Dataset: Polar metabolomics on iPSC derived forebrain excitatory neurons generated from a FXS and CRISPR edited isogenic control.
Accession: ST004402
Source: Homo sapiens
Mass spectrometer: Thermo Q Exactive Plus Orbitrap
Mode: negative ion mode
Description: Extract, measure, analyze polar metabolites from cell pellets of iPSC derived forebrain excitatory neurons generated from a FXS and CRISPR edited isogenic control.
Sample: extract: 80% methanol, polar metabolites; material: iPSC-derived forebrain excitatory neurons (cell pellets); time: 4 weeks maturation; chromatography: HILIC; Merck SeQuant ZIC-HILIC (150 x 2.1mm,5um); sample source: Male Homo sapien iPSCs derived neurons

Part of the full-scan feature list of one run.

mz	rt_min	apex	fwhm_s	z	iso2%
164.057	4.74	5.6e4	48	-	-
201.041	4.74	4.8e4	13	-	-
99.007	4.74	3.3e4	6	-	-
103.998	4.76	5.9e4	85	-	-
137.939	4.76	5.4e4	22	-	-
92.013	4.76	4.5e4	13	-	-
228.052	4.76	4.3e4	4	-	-
107.060	4.76	3.8e4	6	-	-
153.066	4.79	4.3e4	17	-	-
163.050	4.79	3.4e4	7	-	-
130.050	4.81	2.1e5	19	-	-
117.020	4.81	1.6e5	6	-	-
182.963	4.81	8.6e4	58	-	-
210.088	4.81	6.2e4	27	-	-
123.038	4.81	5.5e4	13	-	-
73.016	4.81	5.0e4	23	-	-
84.044	4.81	4.6e4	10	-	-
162.041	4.81	4.0e4	7	-	-
170.081	4.81	3.3e4	6	-	-
181.050	4.84	2.5e5	17	-	-
112.050	4.84	9.5e4	25	-	-
96.044	4.84	3.9e4	10	-	-
192.077	4.86	4.8e4	20	-	-
215.105	4.86	4.8e4	13	-	-
176.065	4.86	4.6e4	7	-	-
405.165	4.86	4.5e4	10	-	-
136.998	4.86	4.5e4	6	-	-
175.025	4.86	4.2e4	19	-	-
178.073	4.86	4.1e4	7	-	-
119.048	4.86	3.9e4	9	-	-
219.088	4.88	1.1e5	62	-	-
314.101	4.88	6.1e4	10	-	-
124.014	4.88	5.1e4	7	-	-
151.039	4.88	5.1e4	55	-	-
310.029	4.88	4.8e4	25	-	-
154.946	4.88	4.7e4	14	-	-
144.066	4.88	4.5e4	16	-	-
198.041	4.88	4.4e4	19	-	-
145.059	4.88	3.9e4	6	-	-
206.068	4.88	3.7e4	6	-	-
197.046	4.88	3.3e4	6	-	-
416.098	4.91	9.6e4	26	-	-
186.041	4.91	5.1e4	20	-	-
163.039	4.91	4.5e4	26	-	-
127.075	4.91	3.4e4	6	-	-
182.012	4.93	4.7e4	24	-	-
111.044	4.93	3.4e4	6	-	-
468.129	4.94	5.1e4	6	-	-
170.996	4.96	2.0e5	36	-	-
243.062	4.96	1.0e5	13	-	-
408.142	4.96	7.9e4	13	-	-
72.008	4.96	5.5e4	39	-	-
152.082	4.96	4.5e4	6	-	-
279.039	4.96	3.7e4	10	-	-
338.037	4.96	1.4e5	18	-	-
238.128	4.96	1.1e5	27	1	-
375.160	4.96	6.9e4	20	1	-
391.126	4.96	6.9e4	13	1	-
538.194	4.96	4.3e4	13	1	-
343.073	4.96	3.9e4	20	-	-
249.049	4.98	2.5e5	22	-	-
204.064	4.98	2.0e5	17	-	-
135.970	4.98	1.1e5	165	-	-
106.980	4.98	1.0e5	110	-	-
144.029	4.98	7.9e4	19	-	-
165.068	4.98	7.2e4	10	-	-
140.071	4.98	6.5e4	36	-	-
201.041	4.98	6.1e4	38	-	-
253.145	4.98	4.2e4	16	-	-
353.115	4.98	4.0e4	17	-	-
136.990	4.98	3.7e4	6	-	-
339.060	4.98	3.5e4	12	-	-
385.071	4.98	3.5e4	13	-	-
151.014	4.98	3.3e4	9	-	-
180.066	5.00	1.4e5	16	-	-
215.068	5.00	6.1e4	12	-	-
194.905	5.00	5.8e4	35	-	-
306.058	5.00	5.5e4	12	-	-
139.006	5.00	5.3e4	52	-	-
155.045	5.00	4.9e4	30	-	-
215.104	5.00	4.1e4	6	-	-
186.066	5.00	4.1e4	7	-	-
111.008	5.00	3.9e4	6	-	-
127.014	5.00	3.8e4	9	-	-
164.065	5.03	1.4e5	6	-	-
352.136	5.03	8.7e4	16	1	-
165.018	5.03	6.5e4	56	-	-
167.107	5.03	5.8e4	39	-	-
457.098	5.03	3.9e4	18	-	-
156.066	5.03	3.9e4	16	-	-
206.049	5.05	2.4e5	16	-	-
192.066	5.05	1.3e5	22	-	-
133.991	5.05	4.9e4	29	-	-
107.049	5.05	3.8e4	7	-	-
356.159	5.05	3.4e4	27	-	-
115.002	5.08	8.9e4	163	-	-
79.956	5.08	3.4e4	6	-	-
158.126	5.08	3.3e4	6	-	-
117.019	5.10	1.8e5	6	-	-
199.081	5.10	4.4e4	17	-	-
